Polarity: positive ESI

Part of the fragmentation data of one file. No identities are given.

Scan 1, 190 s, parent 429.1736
(130.9669 12%);(144.1027 24%);(169.0866 20%);(227.1285 16%);(296.2228 12%);
(303.0506 100%);(304.0540 18%);(310.2021 25%);(312.2173 18%);(429.1739 27%)

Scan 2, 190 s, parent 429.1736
(98.9823 2%);(267.1225 100%);(268.1240 12%);(429.1721 23%)

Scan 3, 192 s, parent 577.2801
(96.9617 30%);(113.9644 26%);(130.9673 35%);(219.1022 47%);(287.1287 30%);
(313.1442 51%);(331.1542 100%);(342.1467 27%);(360.1571 39%);(577.2803 72%)

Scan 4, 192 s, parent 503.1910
(503.1910 100%)

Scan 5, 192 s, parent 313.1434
(287.1284 56%);(313.1434 100%)

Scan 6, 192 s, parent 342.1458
(137.0606 100%);(138.0625 26%);(165.0709 35%);(175.0755 42%);(190.0794 29%);
(191.0865 29%);(202.0801 33%);(203.0851 25%);(219.0801 46%);(327.1205 59%)

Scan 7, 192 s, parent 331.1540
(331.1540 100%)

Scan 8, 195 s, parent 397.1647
(96.9616 41%);(112.9564 22%);(113.9643 24%);(117.9357 13%);(118.0870 20%);
(130.9669 52%);(158.9621 35%);(224.1281 20%);(279.0936 29%);(397.1649 100%)

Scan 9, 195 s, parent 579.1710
(579.1710 100%)

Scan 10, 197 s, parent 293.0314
(135.0448 6%);(145.0291 10%);(147.0448 8%);(163.0401 100%);(163.1008 5%);
(164.0433 11%);(181.0504 9%);(224.1285 5%);(279.0943 9%);(293.0317 8%)

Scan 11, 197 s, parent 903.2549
(903.2549 100%)

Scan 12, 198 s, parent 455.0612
(295.0489 55%);(455.0612 100%)

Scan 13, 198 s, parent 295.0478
(295.0478 100%)

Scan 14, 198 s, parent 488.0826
(488.0826 100%)

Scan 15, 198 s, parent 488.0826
(77.0392 25%);(105.0340 50%);(121.0292 8%);(133.0292 100%);(134.0332 13%);
(135.0446 12%);(145.0293 12%);(149.0246 8%);(163.0402 52%);(265.0351 39%)

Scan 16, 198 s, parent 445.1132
(445.1132 100%)

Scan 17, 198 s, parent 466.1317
(165.0187 24%);(300.0552 36%);(313.0712 44%);(314.0743 52%);(315.0766 100%);
(330.0632 27%);(343.0805 22%);(344.0833 27%);(345.0864 71%);(369.0876 32%)

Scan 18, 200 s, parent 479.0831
(479.0831 100%)

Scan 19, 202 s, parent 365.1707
(137.0483 10%);(151.0638 10%);(152.0713 100%);(153.0749 11%);(166.0870 45%);
(194.0818 68%);(195.0850 9%);(212.0925 33%);(227.1185 10%);(255.1123 26%)

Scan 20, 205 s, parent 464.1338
(113.9395 12%);(126.9482 24%);(153.0191 18%);(157.9681 8%);(169.9662 8%);
(185.9647 8%);(199.9773 11%);(287.0552 100%);(288.0589 29%);(303.0500 49%)

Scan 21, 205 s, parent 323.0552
(323.0552 100%)

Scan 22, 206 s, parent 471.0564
(323.0551 23%);(471.0564 100%)

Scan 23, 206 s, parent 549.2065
(163.0396 56%);(303.0506 13%);(323.0549 23%);(455.0611 25%);(471.0561 100%);
(472.0602 31%);(473.0686 20%);(479.0823 20%);(488.0827 22%);(549.2059 18%)

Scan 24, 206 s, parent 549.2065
(136.0768 17%);(137.0618 47%);(174.0561 23%);(181.0504 13%);(202.0527 49%);
(234.0778 100%);(235.0782 10%);(287.1071 9%);(387.1519 9%);(549.1998 10%)

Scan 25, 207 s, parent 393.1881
(103.0521 3%);(120.0566 4%);(137.0987 3%);(150.0265 6%);(163.0421 4%);
(172.9718 3%);(219.9747 4%);(227.1057 5%);(311.1359 3%);(393.1890 100%)

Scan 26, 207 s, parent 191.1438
(133.1021 100%);(191.1438 60%)

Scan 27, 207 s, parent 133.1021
(133.1021 100%)

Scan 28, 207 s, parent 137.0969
(133.1021 100%);(137.0969 46%)

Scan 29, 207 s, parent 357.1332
(357.1332 100%)

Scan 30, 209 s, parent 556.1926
(251.0816 25%);(267.1127 15%);(279.0762 34%);(280.0846 17%);(293.0925 17%);
(295.1075 28%);(339.0963 19%);(367.0929 36%);(399.1201 100%);(400.1228 25%)

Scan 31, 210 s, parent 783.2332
(783.2332 100%)

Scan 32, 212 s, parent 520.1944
(137.0603 39%);(161.0626 72%);(162.0667 53%);(191.0873 41%);(247.0757 44%);
(253.0878 42%);(325.1060 100%);(327.1219 87%);(340.1298 79%);(342.1453 64%)

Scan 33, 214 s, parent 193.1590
(193.1590 100%)

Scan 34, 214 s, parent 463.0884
(463.0884 100%)

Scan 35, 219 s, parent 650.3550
(650.3550 100%)

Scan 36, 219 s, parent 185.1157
(96.9618 84%);(112.9568 42%);(113.9641 58%);(117.9355 32%);(118.0875 38%);
(128.9515 26%);(130.9675 98%);(141.9592 24%);(158.9622 71%);(185.1157 100%)

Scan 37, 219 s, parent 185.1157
(96.9614 48%);(97.9709 52%);(98.9605 74%);(99.9688 98%);(100.9329 65%);
(100.9586 100%);(101.9649 90%);(102.9988 40%);(117.9372 51%);(185.1177 46%)

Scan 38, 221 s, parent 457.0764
(96.9616 16%);(118.0865 17%);(130.9672 19%);(147.0450 100%);(163.0397 97%);
(224.1280 21%);(234.2063 37%);(279.0928 26%);(295.0464 15%);(457.0766 38%)

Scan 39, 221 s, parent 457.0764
(157.0287 17%);(205.0657 100%);(206.0697 15%);(207.0801 65%);(223.0766 15%);
(233.0603 58%);(234.0655 24%);(235.0739 52%);(251.0739 43%);(279.0643 85%)

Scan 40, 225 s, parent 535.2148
(96.9616 16%);(130.9672 14%);(145.0291 11%);(158.9620 14%);(163.0395 100%);
(164.0426 11%);(279.0941 9%);(325.0921 41%);(495.2221 9%);(535.2150 13%)

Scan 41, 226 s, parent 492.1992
(96.9621 19%);(130.9674 20%);(145.0295 21%);(163.0403 39%);(177.0557 100%);
(224.1286 18%);(279.0943 23%);(341.2437 19%);(469.0770 50%);(492.1989 56%)

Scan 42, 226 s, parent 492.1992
(137.0613 48%);(147.0458 34%);(151.0392 100%);(153.0566 20%);(160.0535 17%);
(171.0466 39%);(179.0699 23%);(187.0753 18%);(303.0545 21%);(359.1450 19%)

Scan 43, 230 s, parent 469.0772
(469.0771 100%)

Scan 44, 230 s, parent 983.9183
(96.9617 60%);(112.9569 33%);(113.9642 55%);(118.0869 42%);(130.9673 79%);
(158.9625 58%);(163.0398 34%);(224.1288 48%);(279.0942 62%);(983.9188 100%)

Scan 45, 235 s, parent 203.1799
(203.1799 100%)

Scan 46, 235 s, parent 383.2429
(383.2429 100%)

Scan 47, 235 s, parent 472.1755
(383.2429 25%);(441.2463 100%);(472.1755 62%)

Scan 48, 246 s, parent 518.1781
(163.0409 22%);(259.0984 17%);(277.0894 55%);(278.0898 21%);(291.1070 17%);
(307.0982 100%);(308.1079 40%);(309.1072 39%);(339.1186 35%);(340.1364 23%)

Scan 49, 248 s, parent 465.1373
(201.0519 9%);(216.0749 51%);(217.0829 43%);(227.0565 8%);(379.1332 17%);
(403.1490 5%);(421.1461 72%);(422.1508 15%);(423.1621 6%);(465.1362 100%)

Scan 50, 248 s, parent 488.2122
(85.0266 10%);(85.0362 7%);(107.0558 8%);(117.0338 9%);(135.0453 20%);
(145.0280 27%);(163.0396 100%);(164.0420 11%);(279.0692 14%);(297.0820 10%)

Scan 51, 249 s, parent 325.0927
(307.0818 16%);(325.0927 100%)

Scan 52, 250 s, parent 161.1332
(161.1332 100%)

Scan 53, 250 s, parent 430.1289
(179.1438 100%);(180.1472 14%);(399.1989 53%);(400.2023 11%);(430.1289 60%)

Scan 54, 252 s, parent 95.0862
(81.0707 28%);(82.0707 3%);(84.0817 100%);(85.0850 6%);(95.0863 7%)

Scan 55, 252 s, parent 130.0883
(130.0883 100%)

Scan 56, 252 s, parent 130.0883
(82.0661 3%);(84.0816 100%);(85.0843 7%);(130.0872 49%)

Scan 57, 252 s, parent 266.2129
(266.2129 100%)

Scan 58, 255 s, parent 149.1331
(149.1331 100%)

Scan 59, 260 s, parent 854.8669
(854.8669 100%)

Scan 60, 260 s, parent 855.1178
(854.6162 52%);(855.1178 100%);(855.6177 56%)
